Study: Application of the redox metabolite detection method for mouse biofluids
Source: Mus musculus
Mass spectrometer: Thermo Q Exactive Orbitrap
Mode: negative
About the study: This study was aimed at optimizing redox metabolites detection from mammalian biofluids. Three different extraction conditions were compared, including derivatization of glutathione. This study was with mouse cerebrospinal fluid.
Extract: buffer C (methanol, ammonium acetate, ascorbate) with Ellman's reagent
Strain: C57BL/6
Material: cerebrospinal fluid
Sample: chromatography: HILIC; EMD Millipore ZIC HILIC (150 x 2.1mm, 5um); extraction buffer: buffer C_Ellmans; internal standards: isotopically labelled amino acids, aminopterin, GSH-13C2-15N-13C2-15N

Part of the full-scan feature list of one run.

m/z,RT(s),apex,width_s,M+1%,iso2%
82.996,263,2.6e6,16,-,-
98.743,263,2.5e6,36,-,-
321.985,263,2.4e6,16,-,-
228.008,263,2.3e6,12,-,-
305.978,263,2.1e6,10,-,-
262.989,263,1.6e6,20,-,-
395.174,263,1.3e6,10,-,-
229.987,264,4.4e8,44,-,-
273.976,264,8.5e7,44,-,-
261.519,264,2.3e6,44,-,-
138.986,265,5.7e8,45,-,-
197.987,265,1.8e8,44,7,4
110.991,265,6.7e7,47,7,-
200.018,265,3.4e7,45,15,-
199.010,265,2.6e7,45,-,-
205.986,265,1.9e7,44,-,-
107.991,265,1.8e7,50,-,-
204.979,265,9.9e6,41,-,-
215.995,265,8.5e6,41,-,-
151.981,265,6.4e6,41,-,-
139.985,265,4.9e6,35,-,-
259.970,265,4.6e6,44,-,-
214.987,265,4.6e6,41,-,-
134.007,265,4.4e6,38,-,-
164.989,265,4.3e6,50,-,-
124.987,265,3.9e6,25,-,-
159.985,265,3.3e6,15,-,-
229.016,265,2.9e6,16,-,-
189.979,265,2.7e6,10,-,-
154.994,265,2.0e6,22,-,-
188.984,265,2.0e6,15,-,-
246.985,265,1.8e6,6,-,-
154.996,265,1.8e6,10,-,-
258.548,265,1.5e6,9,-,-
395.007,266,1.0e6,17,-,-
152.989,266,3.1e8,54,-,-
153.997,266,1.8e8,41,7,-
169.992,266,1.6e8,44,-,-
790.942,266,1.4e8,35,-,-
260.980,266,5.4e7,43,-,-
792.939,266,4.0e7,35,26,-
231.990,266,3.8e7,43,13,-
138.020,266,2.8e7,31,-,-
140.982,266,2.8e7,44,-,-
227.005,266,2.7e7,38,-,-
260.992,266,1.9e7,27,21,-
172.023,266,1.3e7,45,-,-
233.981,266,1.2e7,44,17,-
304.978,266,1.1e7,41,-,-
171.015,266,7.1e6,36,-,-
262.983,266,4.8e6,7,-,-
87.885,266,4.5e6,29,-,-
87.883,266,3.7e6,34,-,-
277.995,266,3.2e6,8,-,-
184.023,266,3.2e6,29,-,-
259.963,266,3.0e6,10,-,-
189.992,266,2.0e6,10,-,-
87.996,266,1.9e6,13,-,-
176.018,266,1.7e6,7,-,-
139.989,267,3.8e7,45,-,-
154.985,267,1.6e7,45,-,-
124.994,267,1.3e7,53,-,-
225.997,267,6.1e6,16,-,-
177.979,267,4.7e6,38,-,-
258.008,267,4.0e6,13,-,-
226.009,267,3.9e6,6,-,-
185.969,267,3.5e6,32,-,-
197.977,267,3.4e6,9,-,-
257.869,267,3.4e6,13,-,-
168.046,267,3.0e6,41,-,-
258.000,269,1.1e7,35,-,-
276.982,269,8.3e6,43,-,-
135.986,269,8.1e6,23,-,-
175.010,269,6.7e6,42,-,-
138.980,269,4.3e6,12,-,-
200.013,269,4.1e6,28,-,-
94.996,269,3.2e6,29,-,-
258.029,269,3.1e6,3,-,-
257.951,269,3.0e6,12,-,-
261.990,269,2.2e6,13,-,-
177.001,269,2.2e6,13,-,-
139.023,269,1.7e6,7,-,-
258.020,269,1.6e6,3,-,-
290.991,269,1.5e6,4,-,-
382.965,270,2.4e6,9,-,-
258.024,270,2.2e6,8,-,-
258.998,270,2.0e6,4,-,-
381.982,270,1.7e6,8,-,-
262.977,270,1.2e6,5,-,-
258.999,272,2.0e6,3,-,-
233.986,272,8.3e5,3,-,-
291.974,273,1.8e6,6,-,-
350.009,275,2.0e6,13,-,-
259.018,276,2.4e6,11,-,-
198.014,285,1.1e7,29,12,-
230.008,285,1.7e6,27,-,-
170.020,285,1.4e6,28,-,-
281.249,287,1.4e6,83,-,-
228.012,288,4.1e7,27,13,-
275.013,288,2.2e7,32,-,-
362.993,288,2.0e7,32,-,-
272.002,288,1.6e7,30,15,2
255.233,288,2.0e6,83,-,-
319.003,288,8.6e5,29,-,-
269.039,289,3.9e6,25,-,-
153.992,289,1.1e6,6,-,-
277.009,289,1.0e6,29,16,-
758.970,291,4.4e6,34,35,18
363.997,291,3.3e6,29,-,-
245.015,291,2.7e6,29,-,-
126.986,291,1.0e6,29,-,-
276.017,292,3.1e6,28,-,-
321.985,292,8.4e5,4,-,-
91.022,294,1.0e6,68,-,-
153.992,295,9.1e5,4,-,-
174.099,295,8.6e5,21,-,-
426.937,298,2.7e6,4,15,11
94.981,303,3.4e6,35,-,-
89.024,304,5.6e6,6,-,-
153.992,304,9.1e5,9,-,-
178.992,306,1.7e6,38,-,-
139.989,306,1.5e6,6,-,-
89.024,310,2.8e7,12,-,-
129.019,312,2.5e6,47,-,-
89.024,320,3.2e7,10,-,-
257.982,326,4.3e8,3,14,9
394.965,326,4.2e8,3,17,8
138.986,326,6.0e7,6,6,4
306.985,326,5.0e7,3,12,9
229.986,326,4.7e7,3,11,8
152.989,326,4.2e7,6,-,-
153.997,326,3.8e7,6,-,-
790.942,326,2.7e7,6,36,21
169.992,326,2.3e7,6,6,5
350.976,326,1.2e7,3,16,7
122.991,326,8.9e6,6,8,13
275.979,326,8.8e6,3,-,-
273.976,326,8.6e6,3,14,7
110.991,326,8.1e6,6,6,-
426.937,326,7.3e6,3,15,12
303.975,326,6.1e6,3,13,8
196.979,326,4.9e6,6,-,-
184.961,326,3.7e6,6,-,-
178.992,326,3.6e6,6,-,-
260.992,326,3.1e6,3,15,6
200.017,326,3.0e6,6,-,-
261.980,326,2.8e6,3,-,-
232.973,326,2.6e6,3,-,-
199.010,326,2.5e6,6,-,-
227.005,326,2.5e6,3,-,-
242.982,326,2.4e6,3,-,-
213.992,326,2.0e6,6,-,-
148.994,326,1.9e6,6,-,-
193.008,326,1.9e6,6,-,-
205.986,326,1.8e6,6,-,-
154.985,326,1.7e6,6,-,-
276.987,326,1.5e6,3,-,-
321.985,326,1.4e6,3,-,-
154.963,326,1.4e6,6,-,-
172.023,326,1.3e6,6,-,-
230.982,326,1.2e6,3,-,-
199.982,326,1.2e6,6,-,-
203.995,326,1.1e6,6,-,-
233.981,326,1.1e6,3,-,-
244.973,326,1.0e6,3,-,-
277.976,326,8.8e5,3,-,-
216.979,326,8.3e5,6,-,-
204.979,326,8.3e5,6,-,-
98.743,326,8.3e5,6,-,-
90.028,329,1.2e6,43,-,-
157.123,329,8.5e5,284,-,-
89.024,332,3.1e7,6,-,-
791.945,334,4.8e6,6,-,-
426.937,334,4.2e6,3,17,12
308.981,334,1.6e6,3,16,-
184.961,334,1.3e6,6,-,-
793.941,334,8.9e5,6,36,-
394.987,334,8.7e5,3,-,-
89.024,337,3.1e7,9,-,-
94.981,337,2.0e6,10,-,-
394.965,341,2.2e8,4,17,8
306.985,341,1.9e7,4,11,8
790.942,341,1.4e7,6,36,21
426.937,341,4.2e6,4,15,12
129.019,341,2.9e6,15,-,-
187.042,341,2.5e6,21,6,-
260.993,341,1.6e6,4,13,8
276.988,341,9.3e5,4,-,-
89.024,344,2.6e7,12,-,-
99.009,353,9.0e5,4,-,-
394.965,355,2.5e8,3,16,8
257.981,355,9.7e7,3,13,9
790.942,355,2.5e7,6,33,24
306.985,355,2.3e7,3,12,9
229.986,355,9.0e6,3,11,8
426.937,355,6.8e6,3,14,10
350.975,355,2.6e6,3,10,6
273.976,355,1.9e6,3,9,9
260.993,355,1.8e6,3,18,5
275.979,355,1.8e6,3,-,-
178.992,355,1.6e6,6,-,-
812.923,355,1.5e6,6,25,30
303.974,355,1.4e6,3,19,8
416.947,355,1.2e6,19,18,-
184.961,355,1.1e6,6,-,-
155.000,355,1.1e6,6,-,-
148.994,355,1.1e6,6,-,-
289.037,355,1.1e6,4,13,-
276.988,355,9.8e5,3,-,-
111.009,358,1.5e6,7,-,-
112.988,360,1.1e6,7,-,-
142.999,366,2.0e6,12,5,-
102.020,366,9.0e5,36,-,-
190.036,368,2.2e6,42,8,-
99.009,368,1.9e6,25,5,-
347.026,369,1.2e6,27,17,-
129.019,369,1.2e7,49,6,-
173.009,369,5.8e6,25,-,-
112.988,369,1.6e6,10,-,-
586.993,369,8.8e5,26,-,-
233.030,372,2.8e6,25,-,-
142.999,372,2.0e6,13,-,-
145.014,372,1.0e6,16,-,-
391.033,374,2.9e6,28,-,-
85.029,374,1.2e6,30,-,-
364.991,375,4.4e7,9,15,8
426.937,375,1.6e6,3,16,13
165.997,375,8.9e5,9,-,-
274.000,377,8.9e6,7,14,8
230.010,377,2.4e6,8,12,10
378.988,377,1.6e6,6,12,4
123.999,377,1.5e6,10,5,-
321.001,377,1.4e6,8,16,8
128.035,377,1.3e6,7,-,-
291.008,377,1.1e6,6,25,6
241.020,377,1.0e6,8,14,4
147.030,380,3.4e6,83,-,-
111.009,380,2.2e6,33,-,-
112.988,380,1.3e6,7,-,-
126.905,380,1.3e6,5,-,-
383.047,381,8.6e5,48,15,-
191.020,381,8.2e6,52,7,2
317.019,386,1.6e6,10,9,3
124.991,386,1.6e7,11,2,5
394.965,390,7.1e7,5,17,8
257.981,390,1.1e7,5,13,12
306.985,390,5.9e6,5,11,7
520.963,390,3.4e6,5,19,-
790.942,390,2.0e6,5,32,-
426.937,390,1.6e6,3,17,12
169.992,390,1.3e6,6,-,-
229.987,390,1.1e6,5,10,9
101.024,390,9.8e5,21,-,-
394.965,398,4.6e7,3,16,8
257.982,398,7.3e6,3,13,12
306.985,398,3.6e6,3,11,8
790.942,398,1.7e6,6,38,-
138.986,398,9.8e5,6,-,-
163.061,401,9.7e5,21,7,-
394.965,405,1.1e8,3,17,8
257.981,405,2.3e7,3,13,12
306.985,405,9.7e6,3,12,9
153.997,405,7.7e6,6,6,5
790.942,405,3.8e6,6,35,-
138.986,405,2.9e6,6,-,-
426.937,405,2.4e6,3,19,13
229.986,405,2.1e6,3,11,11
169.992,405,1.7e6,6,-,-
364.991,405,1.4e6,3,14,8
135.971,405,1.0e6,126,-,-
242.028,410,9.6e5,15,16,5
394.965,411,9.1e7,2,17,8
257.981,411,1.8e7,2,13,14
306.985,411,8.4e6,2,13,8
790.942,411,3.5e6,5,33,23
138.986,411,2.2e6,6,-,-
426.937,411,2.0e6,2,17,12
229.987,411,1.5e6,2,12,10
169.992,411,1.3e6,6,-,-
364.991,411,9.1e5,4,16,8
333.019,413,1.3e6,15,16,6
94.981,414,3.1e6,60,-,-
89.024,414,1.3e6,14,-,-
129.019,420,3.8e6,72,-,-
394.965,422,6.2e7,3,16,8
257.981,422,8.8e6,3,13,15
306.985,422,5.2e6,3,12,9
394.965,426,8.7e7,3,16,8
257.981,426,1.4e7,2,11,14
306.985,426,8.1e6,2,13,9
790.942,426,3.7e6,4,35,21
426.937,426,1.8e6,3,14,14
138.986,426,1.7e6,9,7,-
169.992,426,1.3e6,11,-,-
229.987,426,1.2e6,3,10,7
89.024,426,1.1e6,75,-,-
364.991,426,9.2e5,3,-,-
91.022,428,9.8e5,51,-,-
394.965,431,4.8e7,3,16,8
257.981,431,8.8e6,3,14,11
306.985,431,3.9e6,3,14,8
426.937,431,9.1e5,3,14,-
229.986,431,8.6e5,3,-,-
105.019,437,3.9e6,9,-,-
91.022,440,9.6e5,15,-,-
94.981,448,2.9e6,18,-,-
394.965,451,1.1e7,4,16,-
306.985,451,9.7e5,4,13,9
365.993,452,9.7e6,20,15,4
394.965,457,2.8e7,3,16,8
257.981,457,3.3e6,3,14,15
306.985,457,2.3e6,3,11,8
790.942,457,1.3e6,6,40,-
130.015,463,3.2e6,27,4,1
394.965,464,2.4e7,4,16,8
190.036,464,3.2e6,39,-,-
257.981,464,3.1e6,3,13,14
270.946,464,1.9e6,23,8,99
306.985,464,1.9e6,3,12,8
394.965,470,6.2e7,3,17,8
257.981,470,1.2e7,3,14,14
306.985,470,5.1e6,3,12,8
94.981,470,2.9e6,23,-,-
790.942,470,2.8e6,4,38,-
145.014,470,1.2e6,11,-,-
91.022,470,1.0e6,62,-,-
138.986,470,1.0e6,6,-,-
169.992,470,8.3e5,6,-,-
173.009,476,6.2e6,24,7,1
111.009,476,1.0e6,23,-,-
167.021,476,8.4e5,18,-,-
394.966,478,2.6e7,3,16,8
163.025,478,4.1e6,18,5,1
306.986,478,2.5e6,3,14,7
142.999,478,1.7e6,15,-,-
99.009,478,1.4e6,11,-,-
257.982,478,1.3e6,3,14,21
307.048,478,1.3e6,13,-,-
103.004,479,1.2e6,14,4,-
226.997,485,1.2e7,24,-,-
165.041,485,1.1e7,15,5,1
228.993,485,3.9e6,24,-,-
147.030,485,2.2e6,51,-,-
99.009,485,1.4e6,13,6,-
396.960,485,1.1e6,7,-,-
111.009,485,9.9e5,13,6,-
279.053,486,7.0e6,9,9,2
309.064,486,2.3e6,9,13,2
278.057,486,1.8e6,9,-,-
335.043,486,1.4e6,18,12,-
135.030,487,2.7e7,15,-,-
546.958,487,2.1e6,14,24,13
96.970,487,2.0e6,26,-,-
208.986,487,1.2e6,24,9,33
394.965,491,6.1e7,4,16,8
257.981,491,5.9e6,3,14,14
306.985,491,5.3e6,4,13,9
790.942,491,4.6e6,4,-,-
169.992,491,1.0e6,7,-,-
138.986,491,8.2e5,6,-,-
145.014,493,3.7e7,17,6,1
175.025,493,1.2e6,15,-,-
115.004,494,1.2e6,18,-,-
395.969,500,3.1e6,5,-,-
306.985,500,1.6e6,5,12,-
396.960,500,1.5e6,5,18,-
394.966,505,2.8e7,3,16,8
257.982,505,3.1e6,3,12,15
306.986,505,2.2e6,3,11,8
174.041,509,4.7e6,29,7,-
91.022,509,9.5e5,6,-,-
129.019,511,3.6e6,14,-,-
169.014,511,1.2e6,20,6,-
394.966,512,1.8e7,4,15,8
257.981,512,1.6e6,5,12,17
306.985,512,1.5e6,4,14,9
201.052,515,9.7e5,18,7,-
381.982,516,1.0e6,21,14,-
383.986,521,1.4e6,17,-,-
165.041,524,5.7e6,17,6,1
439.149,524,1.7e6,12,-,-
257.982,524,1.0e6,3,16,23
129.019,527,3.6e6,14,-,-
89.024,527,1.3e6,30,-,-
101.024,527,1.3e6,14,-,-
94.981,529,3.0e6,94,-,-
115.004,529,1.4e6,6,-,-
394.966,530,3.2e7,3,16,7
306.985,530,2.9e6,3,12,8
257.982,530,1.8e6,3,15,22
87.009,532,1.5e6,6,-,-
119.035,532,9.0e5,19,-,-
306.985,535,9.7e5,6,-,-
394.965,536,1.2e7,6,14,8
367.052,536,5.7e6,15,14,3
375.038,536,2.2e6,10,18,-
385.063,537,1.2e6,21,-,-
101.024,538,1.5e6,28,-,-
113.024,539,2.0e6,9,-,-
71.014,539,1.1e6,12,-,-
